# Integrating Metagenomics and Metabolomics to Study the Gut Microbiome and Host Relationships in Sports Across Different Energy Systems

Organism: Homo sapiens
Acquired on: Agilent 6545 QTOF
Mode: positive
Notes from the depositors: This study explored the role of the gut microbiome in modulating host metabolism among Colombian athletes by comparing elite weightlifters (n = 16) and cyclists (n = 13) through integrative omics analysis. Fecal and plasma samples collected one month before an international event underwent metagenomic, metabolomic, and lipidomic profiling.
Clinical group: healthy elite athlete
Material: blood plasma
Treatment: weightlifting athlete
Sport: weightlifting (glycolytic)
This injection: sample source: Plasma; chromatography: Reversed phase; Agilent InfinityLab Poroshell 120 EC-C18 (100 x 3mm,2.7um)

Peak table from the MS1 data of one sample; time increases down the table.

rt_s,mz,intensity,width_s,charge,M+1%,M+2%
911,748.577,1.4e3,7,-,-,-
912,540.447,3.9e3,12,-,-,-
912,319.299,2.9e3,12,-,-,-
912,177.113,2.4e3,43,-,-,-
912,239.149,1.5e3,7,-,-,-
913,561.413,6.2e3,11,-,-,-
913,716.556,5.1e3,12,-,-,-
913,508.458,3.8e3,11,-,-,-
913,934.514,1.6e3,4,-,-,-
914,889.525,1.9e3,16,-,-,-
915,133.086,3.5e3,49,-,-,-
915,615.458,2.7e3,20,1,55,-
915,129.018,2.7e3,13,-,-,-
915,503.376,1.8e3,20,-,-,-
915,283.263,1.8e3,11,-,-,-
915,591.459,1.7e3,7,-,-,-
915,786.496,1.3e3,5,-,-,-
916,513.356,3.8e3,4,-,-,-
916,464.432,2.8e3,15,-,-,-
916,195.123,2.7e3,17,-,-,-
916,447.405,2.6e3,13,-,-,-
916,452.394,2.6e3,15,-,-,-
916,575.467,2.4e3,22,-,-,-
916,84.946,1.5e3,9,-,-,-
916,578.487,1.4e3,16,-,-,-
916,543.431,1.2e3,5,-,-,-
917,672.527,4.7e3,9,-,-,-
917,910.513,1.8e3,26,-,-,-
917,775.639,1.8e3,14,-,-,-
917,393.321,1.3e3,19,-,-,-
917,825.679,1.2e3,9,-,-,-
918,747.607,4.4e3,63,-,-,-
918,539.432,3.8e3,9,-,-,-
918,656.495,1.5e3,8,-,-,-
918,533.457,1.4e3,11,-,-,-
919,455.374,6.1e3,6,-,-,-
919,299.259,4.3e3,5,-,-,-
919,600.482,4.0e3,4,-,-,-
919,805.502,3.4e3,36,-,-,-
919,705.527,3.2e3,26,-,-,-
919,707.542,2.7e3,63,-,-,-
919,371.246,2.0e3,33,-,-,-
919,864.483,1.9e3,7,-,-,-
919,825.656,1.6e3,12,-,-,-
920,628.502,5.9e3,6,1,35,-
920,477.356,4.5e3,4,-,-,-
920,823.509,3.6e3,17,-,-,-
920,827.487,2.7e3,39,-,-,-
920,177.112,2.3e3,5,-,-,-
920,395.353,2.2e3,4,-,-,-
920,117.091,1.8e3,15,-,-,-
920,800.583,1.7e3,8,-,-,-
920,749.494,1.6e3,8,-,-,-
920,485.383,1.6e3,7,-,-,-
920,890.521,1.4e3,10,-,-,-
921,825.484,8.9e3,31,-,-,-
921,125.000,6.1e3,73,-,-,-
921,774.635,3.3e3,30,-,-,-
921,469.391,2.3e3,9,-,-,-
921,907.496,2.1e3,39,-,-,-
921,631.482,1.5e3,16,-,-,-
922,584.476,5.8e3,5,1,39,-
922,264.269,4.4e3,31,-,-,-
922,403.378,2.7e3,13,-,-,-
922,785.491,2.3e3,28,-,-,-
922,841.456,1.9e3,25,1,67,-
922,717.638,1.4e3,8,-,-,-
922,888.521,1.3e3,10,-,-,-
923,742.537,5.8e3,14,-,-,-
923,823.544,2.9e3,11,-,-,-
923,739.567,1.7e3,10,-,-,-
924,798.630,4.7e3,51,-,-,-
924,745.625,4.2e3,6,-,-,-
924,487.342,2.9e3,4,-,-,-
924,803.498,2.4e3,45,-,-,-
924,496.341,2.2e3,51,-,-,-
924,377.342,2.1e3,8,-,-,-
924,795.515,2.0e3,27,-,-,-
924,776.607,1.5e3,7,-,-,-
924,876.685,1.4e3,8,-,-,-
925,540.447,8.4e3,5,1,39,-
925,826.486,5.4e3,30,-,-,-
925,816.647,2.3e3,11,-,-,-
925,825.618,1.3e3,8,-,-,-
926,262.253,2.7e3,21,-,-,-
926,184.111,2.6e3,11,-,-,-
926,803.538,2.6e3,44,-,-,-
926,733.680,1.6e3,13,-,-,-
927,835.662,4.0e3,11,-,-,-
927,824.473,3.5e3,24,-,-,-
927,771.531,2.0e3,10,-,-,-
927,889.487,1.4e3,11,-,-,-
928,741.532,8.6e3,39,-,-,-
928,496.421,7.6e3,6,1,41,-
928,717.590,7.3e3,50,-,-,-
928,728.565,2.4e3,43,-,-,-
928,826.557,2.2e3,31,-,-,-
928,933.510,2.1e3,34,-,-,-
928,352.340,2.0e3,28,-,-,-
929,535.399,9.0e3,5,-,-,-
